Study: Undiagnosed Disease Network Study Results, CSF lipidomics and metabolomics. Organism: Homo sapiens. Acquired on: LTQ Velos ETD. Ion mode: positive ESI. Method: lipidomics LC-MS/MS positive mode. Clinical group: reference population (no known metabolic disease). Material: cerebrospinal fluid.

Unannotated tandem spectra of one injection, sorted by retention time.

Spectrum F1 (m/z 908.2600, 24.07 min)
147.066 40%
149.045 55%
207.032 31%
221.084 100%
222.085 26%
223.081 19%
225.043 37%
239.095 18%
266.999 26%
281.051 68%
282.051 22%
283.048 24%
285.009 24%
299.061 30%
341.018 93%
342.018 45%
343.016 52%
355.070 98%
356.070 43%
357.067 52%
359.029 44%
360.029 18%
361.026 23%
400.985 18%
402.983 14%
429.089 24%
430.089 17%
431.087 20%

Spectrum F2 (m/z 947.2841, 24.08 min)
506.673 9%
624.554 20%
815.959 24%
829.951 22%
839.066 12%
887.904 15%
888.550 100%
889.803 49%
897.540 10%
907.749 21%
909.000 49%
911.568 85%
912.612 25%
914.998 43%
920.640 82%
923.841 23%
928.628 22%
929.741 34%
930.614 25%
932.587 21%
933.394 33%
936.421 30%

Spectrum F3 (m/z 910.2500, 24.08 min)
147.066 41%
149.045 64%
207.033 30%
221.084 100%
222.084 39%
223.081 52%
225.043 41%
239.095 21%
281.051 58%
282.051 37%
283.048 54%
299.061 24%
341.017 72%
342.018 50%
343.015 93%
344.015 34%
345.014 19%
355.070 73%
356.070 53%
357.067 96%
358.067 34%
359.030 28%
360.028 23%
361.026 41%
402.982 22%
417.035 24%
430.089 19%
431.087 30%

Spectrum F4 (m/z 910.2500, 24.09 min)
221.021 3%
267.016 8%
268.049 4%
269.059 5%
281.091 8%
281.996 6%
283.036 9%
284.174 3%
340.967 16%
342.014 13%
342.975 20%
344.016 7%
344.960 4%
355.052 32%
356.048 28%
357.035 47%
358.014 18%
359.096 12%
360.990 3%
429.048 41%
430.070 47%
431.045 100%
432.047 49%
433.034 37%
504.138 3%
505.168 6%
506.233 4%
893.249 13%

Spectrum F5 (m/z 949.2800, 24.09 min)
313.884 12%
354.917 84%
577.027 30%
637.484 52%
650.545 36%
696.594 31%
710.480 43%
720.662 56%
837.754 27%
838.857 59%
858.655 13%
864.791 32%
881.814 19%
888.696 27%
889.413 84%
890.613 87%
891.838 18%
898.594 100%
902.687 44%
905.766 39%
912.626 59%
913.618 86%
920.897 42%
921.699 88%
930.914 31%
932.009 50%

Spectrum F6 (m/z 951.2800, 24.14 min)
402.006 18%
429.314 6%
431.266 16%
440.087 12%
504.208 19%
530.384 48%
535.045 28%
626.458 19%
669.094 34%
838.853 12%
863.933 17%
890.963 22%
891.688 13%
905.778 16%
911.501 18%
912.719 100%
915.774 8%
916.967 29%
920.940 41%
933.791 75%

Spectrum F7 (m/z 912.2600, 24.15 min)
147.065 31%
149.044 50%
149.062 20%
221.084 83%
222.084 32%
223.080 61%
224.081 22%
225.043 22%
281.051 37%
282.051 38%
283.048 51%
284.050 26%
287.006 22%
301.062 24%
341.017 36%
342.018 47%
343.016 79%
344.014 57%
345.014 50%
355.069 30%
356.069 44%
357.067 100%
358.067 63%
359.064 47%
361.025 39%
362.027 22%
363.023 21%
402.982 21%

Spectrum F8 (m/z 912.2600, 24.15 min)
267.089 6%
268.997 6%
281.044 7%
282.054 8%
283.034 12%
284.159 6%
341.026 9%
342.047 13%
343.022 27%
344.034 17%
344.993 16%
355.069 21%
356.101 20%
357.073 58%
358.091 39%
359.062 30%
360.062 11%
361.093 6%
429.111 20%
430.109 32%
431.076 100%
432.072 88%
433.084 88%
434.066 30%
435.068 18%
507.195 9%
894.131 8%
895.311 18%

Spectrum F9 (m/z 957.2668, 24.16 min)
344.010 6%
357.192 6%
369.290 9%
654.247 4%
656.833 4%
701.750 9%
718.106 4%
719.330 8%
774.702 7%
778.410 4%
824.561 5%
837.678 73%
838.759 100%
839.903 25%
869.593 9%
896.636 4%
898.600 8%
899.698 8%
910.517 23%
911.657 22%
913.937 6%
918.445 6%
920.674 13%
924.495 11%
927.587 8%
938.685 17%
939.701 47%
940.704 10%

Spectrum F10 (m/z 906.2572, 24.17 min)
147.066 24%
149.045 36%
207.032 20%
209.011 2%
221.084 75%
225.043 30%
239.095 15%
266.999 21%
281.051 63%
285.010 20%
295.103 5%
299.062 25%
324.989 3%
326.966 6%
341.018 99%
344.976 5%
355.070 100%
359.029 44%
400.985 20%
415.037 20%
418.993 4%
429.088 30%
475.003 4%
489.056 3%

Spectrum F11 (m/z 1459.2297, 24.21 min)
1146.982 5%
1161.084 12%
1175.172 4%
1233.283 4%
1234.366 9%
1235.118 22%
1247.103 4%
1248.297 12%
1249.114 33%
1261.516 3%
1262.524 4%
1263.252 11%
1321.303 3%
1322.229 11%
1323.114 57%
1335.081 5%
1336.568 44%
1337.195 100%
1351.036 3%
1352.454 12%
1353.171 21%
1410.445 14%
1411.167 55%
1424.394 3%
1425.171 10%
1426.426 5%
1427.161 16%
1443.181 12%

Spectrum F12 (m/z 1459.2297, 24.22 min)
1072.034 2%
1100.073 2%
1146.054 5%
1159.098 5%
1160.020 10%
1174.192 3%
1233.182 7%
1234.006 22%
1247.279 12%
1248.129 27%
1262.085 11%
1321.225 14%
1322.170 48%
1335.201 25%
1336.136 100%
1351.122 6%
1352.146 29%
1408.990 4%
1410.099 53%
1423.492 3%
1424.195 9%
1425.497 3%
1426.260 10%
1441.540 5%
1442.286 9%

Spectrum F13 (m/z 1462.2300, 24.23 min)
1162.373 5%
1163.069 8%
1176.053 3%
1234.869 8%
1235.946 10%
1236.974 16%
1249.042 8%
1250.110 10%
1251.005 31%
1264.560 5%
1265.231 8%
1323.108 10%
1324.122 17%
1325.002 64%
1337.147 12%
1338.316 34%
1339.109 100%
1352.969 4%
1354.329 13%
1355.099 28%
1412.006 9%
1413.116 63%
1427.090 18%
1428.429 6%
1429.148 17%
1444.273 4%
1445.048 14%
1462.216 3%

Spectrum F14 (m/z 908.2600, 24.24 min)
147.065 39%
149.045 54%
207.032 25%
221.084 100%
222.084 20%
223.081 23%
225.043 35%
239.095 20%
266.999 22%
281.051 64%
282.051 23%
283.047 22%
285.010 25%
299.061 26%
341.017 87%
342.018 44%
343.015 49%
355.070 95%
356.071 41%
357.067 52%
359.029 37%
360.029 24%
361.025 23%
400.980 12%
415.036 17%
417.031 13%
429.091 25%
431.088 17%

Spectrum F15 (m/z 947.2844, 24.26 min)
285.327 9%
449.387 8%
469.203 7%
579.344 11%
604.305 13%
623.262 8%
628.053 7%
758.624 7%
793.009 11%
807.054 7%
824.470 7%
831.177 12%
886.808 11%
887.823 13%
888.640 17%
889.516 41%
893.715 12%
902.702 7%
903.856 10%
904.716 11%
908.678 19%
911.396 100%
912.709 14%
915.006 13%
928.753 45%
929.568 39%
930.591 17%
938.867 14%

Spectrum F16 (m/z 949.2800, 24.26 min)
254.029 12%
369.209 23%
650.980 16%
670.358 14%
671.934 46%
803.948 12%
863.863 29%
864.674 11%
889.865 23%
891.677 44%
902.587 26%
909.761 13%
910.714 55%
911.366 13%
912.781 71%
913.532 22%
914.464 30%
915.163 39%
919.469 21%
920.781 14%
922.223 18%
923.749 13%
931.594 100%
932.635 45%
933.321 20%
938.513 12%
940.183 21%
941.348 26%

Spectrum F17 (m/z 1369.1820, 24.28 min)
1161.045 4%
1175.067 5%
1248.145 5%
1249.033 31%
1263.017 3%
1336.495 40%
1337.124 100%
1353.006 13%

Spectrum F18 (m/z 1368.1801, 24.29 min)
1159.012 5%
1172.991 3%
1246.912 25%
1260.909 2%
1334.941 100%
1350.974 10%

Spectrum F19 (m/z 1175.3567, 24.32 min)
127.145 3%
174.880 3%
207.069 8%
237.079 100%
238.080 19%
239.075 14%
311.100 8%
322.389 3%
510.736 4%
596.439 4%
880.584 4%
1086.580 3%

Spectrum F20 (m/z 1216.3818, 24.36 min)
353.934 22%
562.511 20%
757.445 12%
812.636 8%
951.980 63%
962.005 22%
1033.777 35%
1053.870 9%
1096.174 12%
1097.718 6%
1116.127 24%
1129.471 32%
1131.669 7%
1158.937 38%
1163.635 62%
1165.694 27%
1167.844 11%
1170.696 17%
1172.284 13%
1173.768 17%
1178.016 28%
1178.853 34%
1180.063 22%
1182.074 39%
1198.688 39%
1199.673 100%
1208.956 64%

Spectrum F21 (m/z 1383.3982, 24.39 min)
281.112 4%
324.998 9%
326.170 5%
341.066 9%
355.095 44%
356.131 10%
356.923 8%
429.092 38%
430.171 15%
431.091 9%
444.957 5%
503.095 26%
504.206 12%
505.190 7%
519.125 6%
725.357 5%
979.539 4%
1039.214 3%
1207.762 6%
1295.896 6%
1316.913 6%
1318.057 4%
1319.057 11%
1332.356 4%
1333.511 8%
1334.492 43%
1335.314 100%
1349.158 31%

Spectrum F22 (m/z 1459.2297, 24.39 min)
1026.990 3%
1101.050 6%
1146.878 6%
1159.968 5%
1160.993 18%
1174.167 3%
1175.054 6%
1234.161 7%
1234.983 32%
1247.086 3%
1248.148 11%
1249.057 51%
1263.164 7%
1321.195 5%
1322.499 27%
1323.190 48%
1334.969 6%
1336.493 43%
1337.144 100%
1352.418 11%
1353.148 27%
1410.168 11%
1411.088 58%
1424.536 13%
1425.189 52%
1426.278 5%
1427.199 12%
1443.192 7%

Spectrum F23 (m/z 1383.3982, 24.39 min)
281.001 12%
324.987 10%
341.078 11%
342.363 8%
355.014 39%
356.041 8%
371.019 4%
372.208 6%
416.010 6%
429.052 52%
430.075 25%
445.949 9%
503.157 18%
504.215 25%
651.190 4%
726.175 4%
889.257 6%
1073.223 7%
1096.114 11%
1220.868 6%
1294.983 10%
1318.055 6%
1331.706 4%
1332.459 6%
1333.359 49%
1334.241 100%
1347.156 6%
1348.273 57%

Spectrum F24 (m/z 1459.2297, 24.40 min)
1011.979 2%
1071.843 3%
1085.987 2%
1099.995 2%
1145.919 9%
1159.037 3%
1159.957 10%
1174.067 7%
1232.949 5%
1233.919 22%
1247.094 8%
1248.054 38%
1262.183 8%
1320.912 7%
1321.999 58%
1335.002 18%
1335.987 100%
1336.792 3%
1351.482 11%
1352.188 17%
1409.856 44%
1423.538 16%
1424.157 31%
1425.365 5%
1426.065 8%
1441.563 4%
1442.226 5%

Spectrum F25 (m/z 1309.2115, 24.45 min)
1027.057 3%
1100.990 10%
1115.117 8%
1187.160 2%
1188.151 7%
1189.005 34%
1203.051 2%
1276.926 100%
1292.964 21%

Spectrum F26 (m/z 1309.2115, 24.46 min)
1026.085 2%
1099.243 2%
1100.115 10%
1113.340 2%
1114.143 7%
1187.252 8%
1188.109 35%
1202.306 3%
1274.930 6%
1276.150 100%
1291.467 5%
1292.143 22%

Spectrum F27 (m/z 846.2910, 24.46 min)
147.066 20%
149.045 31%
167.056 2%
207.032 32%
209.011 4%
221.084 100%
225.043 42%
239.095 18%
281.051 41%
295.103 22%
299.062 18%
341.017 3%
355.070 10%
369.122 8%

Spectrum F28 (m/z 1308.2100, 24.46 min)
1025.020 4%
1098.921 11%
1113.059 9%
1187.005 44%
1200.987 3%
1274.992 100%
1290.332 5%
1291.098 19%

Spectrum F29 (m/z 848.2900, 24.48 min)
147.066 24%
149.045 39%
151.041 3%
207.032 31%
208.032 6%
209.027 6%
221.084 100%
222.085 25%
223.081 23%
225.043 44%
226.043 10%
227.039 10%
239.095 17%
240.095 5%
241.092 6%
281.051 37%
282.052 11%
283.048 12%
295.102 17%
296.104 7%
297.100 7%
299.062 13%
300.062 6%
301.058 4%
355.069 6%
356.070 5%
357.068 6%
369.119 4%

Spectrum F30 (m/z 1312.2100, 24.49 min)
1101.119 2%
1102.133 2%
1103.003 11%
1116.108 2%
1117.093 5%
1189.145 4%
1190.112 11%
1191.131 41%
1205.184 4%
1278.164 18%
1279.093 100%
1294.185 8%
1295.045 32%

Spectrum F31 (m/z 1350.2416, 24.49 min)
343.260 40%
505.382 100%
756.287 52%
1012.114 22%
1060.653 18%
1090.939 47%
1100.713 52%
1129.289 46%
1174.915 41%
1235.103 32%
1247.046 13%
1261.526 31%
1263.089 35%
1265.771 47%
1285.965 56%
1291.422 97%
1299.939 17%
1301.897 37%
1303.072 20%
1305.708 57%
1318.251 58%
1333.239 86%

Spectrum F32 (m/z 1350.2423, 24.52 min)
520.304 36%
624.147 11%
867.911 25%
936.793 28%
996.960 25%
1016.176 13%
1038.620 38%
1097.855 28%
1127.382 41%
1144.217 16%
1259.185 34%
1262.157 23%
1265.217 58%
1276.652 31%
1286.417 17%
1292.704 50%
1296.936 53%
1299.124 29%
1301.875 81%
1305.061 45%
1306.210 27%
1313.647 22%
1332.159 73%
1333.059 100%

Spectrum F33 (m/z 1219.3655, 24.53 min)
267.029 14%
281.143 12%
282.004 26%
325.023 24%
326.931 24%
340.985 41%
342.207 22%
355.144 100%
356.183 34%
357.120 31%
371.163 71%
372.101 29%
373.087 27%
415.125 8%
429.020 50%
430.068 29%
431.200 17%
445.146 50%
446.121 36%
447.039 33%
503.138 15%
505.202 13%
519.148 37%
577.131 8%
816.381 9%
1135.012 8%
1138.586 8%
1162.165 13%

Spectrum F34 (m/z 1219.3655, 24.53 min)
267.027 11%
281.053 29%
282.054 10%
325.088 28%
326.042 13%
327.980 7%
341.073 44%
342.054 11%
355.092 88%
356.130 26%
371.191 70%
372.158 23%
416.212 11%
429.183 69%
430.215 30%
445.096 100%
446.138 38%
503.108 18%
504.122 20%
519.199 22%
520.257 11%
667.063 10%
668.259 5%
842.924 5%
1057.021 18%
1129.298 7%
1130.744 6%
1176.914 6%

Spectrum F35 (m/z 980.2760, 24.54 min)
147.066 29%
149.045 43%
207.032 26%
209.011 4%
221.084 82%
225.043 30%
239.095 14%
266.998 15%
281.051 100%
285.010 19%
295.103 4%
299.062 39%
324.985 4%
326.966 12%
327.310 2%
341.017 92%
344.976 11%
355.070 75%
359.028 37%
389.252 2%
400.983 17%
415.036 32%
429.088 19%
475.006 5%
503.117 2%
656.226 2%
743.239 2%
919.645 2%

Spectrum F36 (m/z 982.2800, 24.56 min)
147.066 39%
149.045 61%
207.032 27%
221.084 94%
222.085 21%
223.081 15%
225.043 37%
239.095 17%
266.999 22%
281.051 100%
282.052 34%
283.048 27%
285.009 19%
299.062 41%
300.062 14%
341.018 83%
342.018 35%
343.016 38%
355.070 64%
356.071 27%
357.068 30%
359.029 34%
360.029 14%
361.026 14%
415.037 26%
416.037 16%
417.035 18%
429.088 16%

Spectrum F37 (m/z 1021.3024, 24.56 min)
283.102 16%
310.268 47%
311.750 14%
641.607 14%
663.825 31%
706.906 12%
711.566 14%
719.739 13%
766.665 15%
874.976 12%
936.729 39%
943.210 14%
949.797 19%
957.060 13%
960.751 24%
961.664 23%
963.892 15%
976.002 17%
980.646 12%
985.639 42%
986.754 16%
989.141 13%
991.559 36%
996.621 18%
1002.850 81%
1003.663 23%
1013.382 20%
1019.777 100%

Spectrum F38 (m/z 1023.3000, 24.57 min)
309.384 12%
355.181 8%
503.112 28%
559.326 18%
597.084 9%
665.577 17%
681.591 14%
716.428 10%
724.980 10%
740.524 20%
745.652 35%
766.457 20%
768.483 13%
770.430 9%
927.443 8%
936.767 15%
963.920 54%
964.754 17%
965.953 38%
980.805 30%
984.962 8%
987.472 12%
988.503 26%
991.551 8%
994.773 100%
1005.724 56%
1006.781 8%
1007.530 8%

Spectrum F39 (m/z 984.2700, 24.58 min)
147.066 49%
149.045 74%
207.032 32%
221.084 94%
222.085 34%
223.081 40%
225.043 39%
239.095 17%
267.000 16%
281.051 100%
282.052 53%
283.048 59%
299.061 36%
300.062 19%
301.059 22%
341.017 60%
342.018 57%
343.016 69%
344.016 25%
355.070 56%
356.071 38%
357.067 59%
358.069 16%
359.029 27%
360.027 18%
361.027 30%
415.035 18%
417.034 27%

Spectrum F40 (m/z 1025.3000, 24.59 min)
356.095 17%
429.074 3%
503.943 17%
505.192 14%
655.415 12%
669.328 18%
670.180 30%
681.379 100%
682.537 10%
715.650 5%
803.979 51%
836.779 31%
840.495 13%
909.778 39%
937.152 35%
937.943 11%
957.851 14%
965.795 69%
967.299 21%
982.710 18%
996.702 6%
1005.484 16%
1007.752 67%
1010.886 6%
1016.419 8%

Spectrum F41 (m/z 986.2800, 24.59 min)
147.066 52%
149.045 81%
151.042 35%
207.033 28%
221.084 95%
222.085 49%
223.081 63%
225.043 41%
227.039 28%
281.051 80%
282.052 60%
283.048 100%
284.049 40%
299.062 34%
301.059 41%
341.018 47%
342.018 47%
343.015 94%
344.016 54%
345.014 39%
355.070 31%
356.070 34%
357.068 73%
358.068 40%
359.062 29%
361.027 38%
417.035 35%
419.032 27%

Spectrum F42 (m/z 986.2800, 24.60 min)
281.046 54%
282.053 45%
283.013 67%
284.026 30%
285.045 22%
341.010 15%
341.982 18%
342.990 28%
343.970 20%
355.066 24%
356.035 26%
357.043 47%
358.044 30%
359.106 19%
429.067 35%
430.088 47%
431.055 100%
432.068 79%
433.047 60%
434.049 23%
503.090 17%
504.091 32%
505.087 72%
506.103 75%
507.053 61%
508.031 30%
968.199 24%
969.127 16%

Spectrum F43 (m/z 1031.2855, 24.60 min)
555.262 28%
719.509 21%
773.815 24%
910.735 21%
911.686 29%
913.385 22%
915.498 69%
928.678 22%
935.599 69%
943.028 30%
945.441 33%
965.564 76%
968.112 26%
970.288 34%
971.108 65%
972.578 24%
973.578 44%
986.059 41%
986.978 34%
991.361 38%
992.582 22%
993.877 43%
995.739 48%
996.676 29%
1000.815 100%
1001.980 53%
1012.656 62%
1013.931 67%

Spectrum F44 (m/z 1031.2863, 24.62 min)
345.700 13%
415.267 4%
417.507 3%
529.519 4%
587.126 6%
617.492 6%
625.599 9%
650.138 5%
664.492 4%
738.728 5%
903.741 2%
950.301 9%
973.004 16%
983.831 25%
984.784 38%
988.676 10%
991.692 14%
996.792 7%
997.841 7%
999.863 100%
1000.920 32%
1002.881 3%
1008.916 3%
1014.954 5%
1015.855 35%
1016.885 24%
1017.966 3%
1021.745 3%

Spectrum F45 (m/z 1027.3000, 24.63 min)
281.165 55%
355.160 23%
356.131 49%
466.563 21%
504.243 19%
670.915 36%
681.660 19%
682.581 44%
683.643 95%
709.632 30%
787.630 24%
805.131 18%
806.217 21%
894.995 29%
906.017 33%
911.848 20%
939.079 47%
967.241 75%
968.160 60%
981.019 27%
985.364 67%
988.826 34%
990.719 18%
994.883 55%
997.943 100%
1005.232 30%
1010.109 43%
1011.980 24%

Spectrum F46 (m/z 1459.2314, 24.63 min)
1101.153 3%
1146.936 2%
1160.988 8%
1174.270 3%
1175.021 5%
1233.784 2%
1234.958 15%
1248.040 11%
1249.043 30%
1261.225 3%
1262.365 11%
1263.089 45%
1322.188 3%
1323.069 25%
1334.343 3%
1335.162 3%
1336.411 36%
1337.066 100%
1352.235 10%
1353.185 18%
1410.436 5%
1411.138 23%
1423.955 13%
1425.102 53%
1426.056 2%
1427.025 14%
1442.504 5%
1443.228 12%

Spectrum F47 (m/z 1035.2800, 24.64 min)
591.146 6%
628.219 3%
680.780 4%
721.552 3%
731.783 4%
782.536 4%
839.799 4%
919.665 9%
950.739 9%
975.888 4%
976.703 4%
977.887 4%
979.899 4%
981.233 4%
985.860 31%
986.783 13%
989.222 7%
990.671 3%
999.602 5%
1000.918 16%
1001.953 100%
1002.911 30%
1003.926 4%
1007.389 4%
1012.648 4%
1017.286 10%
1018.002 23%
1018.834 16%

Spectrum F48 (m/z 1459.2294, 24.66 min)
1113.844 2%
1145.950 2%
1158.917 3%
1159.988 7%
1174.068 4%
1232.960 2%
1234.009 10%
1247.045 6%
1248.103 28%
1260.983 3%
1262.042 21%
1321.494 5%
1322.113 17%
1335.176 23%
1336.007 100%
1351.365 6%
1352.093 20%
1408.964 2%
1410.053 21%
1422.896 7%
1424.016 49%
1424.863 3%
1425.961 10%
1441.453 5%
1442.189 8%

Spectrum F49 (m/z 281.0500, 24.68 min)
95.092 12%
143.130 7%
148.898 14%
150.071 19%
154.174 3%
161.963 3%
165.141 4%
167.172 7%
169.221 11%
175.188 14%
184.189 4%
196.222 3%
197.042 6%
205.094 41%
206.101 69%
207.107 87%
221.142 5%
223.179 5%
225.010 8%
235.102 14%
245.097 8%
248.915 6%
253.135 14%
262.179 4%
263.199 100%
264.269 34%
265.117 10%
267.101 6%

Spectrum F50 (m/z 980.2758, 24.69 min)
147.066 29%
149.045 47%
167.055 4%
207.032 25%
209.012 3%
221.084 83%
225.043 31%
239.095 14%
265.018 2%
266.999 18%
281.051 100%
285.010 18%
295.103 5%
299.062 43%
324.986 4%
326.966 13%
341.018 92%
344.977 10%
355.070 73%
359.029 39%
400.985 13%
415.037 37%
429.089 21%
460.950 2%
475.003 7%
489.056 2%

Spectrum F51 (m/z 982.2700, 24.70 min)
147.066 34%
149.045 53%
207.033 27%
221.084 80%
222.084 18%
223.080 14%
225.043 30%
239.095 17%
266.999 19%
281.051 100%
282.052 29%
283.048 22%
285.010 16%
299.062 42%
300.061 12%
301.058 13%
341.017 78%
342.018 30%
343.015 28%
355.070 57%
356.070 25%
357.068 25%
359.028 30%
360.029 11%
361.026 14%
415.037 25%
416.036 11%
417.034 11%
